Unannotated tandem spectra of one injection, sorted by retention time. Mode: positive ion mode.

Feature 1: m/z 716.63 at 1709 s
306.9895=15
366.1936=16
367.2217=27
503.2664=18
558.1149=20
596.5105=30
600.6422=18
636.1892=24
672.2664=33
673.4869=17
680.6366=29
681.1572=16
698.2822=100
699.2784=47

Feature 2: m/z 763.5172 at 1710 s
478.2508=24
559.4440=23
588.6347=26
599.2173=28
613.3638=23
635.3561=61
657.2146=25
663.4000=25
695.0372=25
717.4184=30
719.2173=50
720.2615=22
745.5016=100
746.0961=53

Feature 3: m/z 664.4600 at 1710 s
387.2686=1
491.1947=1
495.3320=2
496.3074=3
550.7911=3
551.2954=17
552.1791=41
607.2268=44
608.2686=100
636.2349=1
637.0429=1
646.2668=4
646.7727=2
647.3140=2

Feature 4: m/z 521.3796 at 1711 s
293.0972=51
345.2324=20
389.1523=20
461.2109=29
462.1819=24
463.1906=21
475.2439=14
476.2573=27
477.2599=56
478.1473=20
485.1584=20
493.3469=35
503.1128=100
504.3530=54

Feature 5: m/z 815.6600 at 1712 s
389.0576=8
488.3115=10
505.3905=12
533.4026=9
633.4828=15
691.2501=8
711.3255=16
743.1366=8
757.4380=100
773.0906=36
773.6138=9
775.3237=11
780.3325=12
797.5857=15

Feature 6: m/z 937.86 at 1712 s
335.0063=49
535.0161=48
587.2410=53
595.5045=37
603.7264=38
608.8408=36
633.4315=39
642.1731=80
685.3016=43
709.1301=62
739.1510=43
890.8614=94
900.9753=53
919.1118=100

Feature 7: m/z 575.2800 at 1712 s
455.3670=100
456.3800=30
490.2073=8
495.3229=20
496.4578=11
515.8347=8
530.3283=8
531.1743=27
532.4142=11
539.1601=7
556.2180=9
557.1033=38
557.9424=12
558.4687=11

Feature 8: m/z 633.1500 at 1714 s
367.1944=15
437.2393=22
519.2224=12
521.2315=19
547.5750=16
559.3157=16
573.4408=15
586.2928=14
587.1397=20
588.3694=34
601.4507=14
604.3732=13
614.4521=36
615.2507=100

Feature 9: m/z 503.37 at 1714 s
193.0863=14
207.1257=13
331.2229=13
350.9041=10
442.0318=10
445.2350=11
457.1873=13
459.1870=31
460.2482=14
461.0399=11
467.3944=11
485.1648=64
486.1830=28
487.1710=100

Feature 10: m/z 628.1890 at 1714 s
371.0536=62
375.1030=27
393.0866=23
459.4583=20
501.2538=26
513.2264=22
566.4948=28
568.4449=22
569.2159=35
583.3242=55
591.3869=33
599.5908=32
609.4300=100
610.3036=91

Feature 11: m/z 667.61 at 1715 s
357.3674=13
404.0438=14
480.2403=13
504.4585=14
529.0580=14
581.2786=23
587.9188=14
608.3206=27
623.3790=30
624.0773=34
626.4750=31
636.5785=15
649.1977=100
650.3972=52

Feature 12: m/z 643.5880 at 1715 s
383.2245=23
469.3446=19
472.4014=16
481.3582=17
515.3414=29
519.3218=18
520.2507=16
548.9565=18
583.2070=17
584.1874=20
597.3794=18
625.3592=100
626.2374=53
626.7977=20

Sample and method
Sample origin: Spheciospongia vesparium
MS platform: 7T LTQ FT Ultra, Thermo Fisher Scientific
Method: reverse phase LC, positive ESI, FT-ICR
Material: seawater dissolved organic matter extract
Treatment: exhalent seawater
Setting: near-shore hard bottom reef
Title: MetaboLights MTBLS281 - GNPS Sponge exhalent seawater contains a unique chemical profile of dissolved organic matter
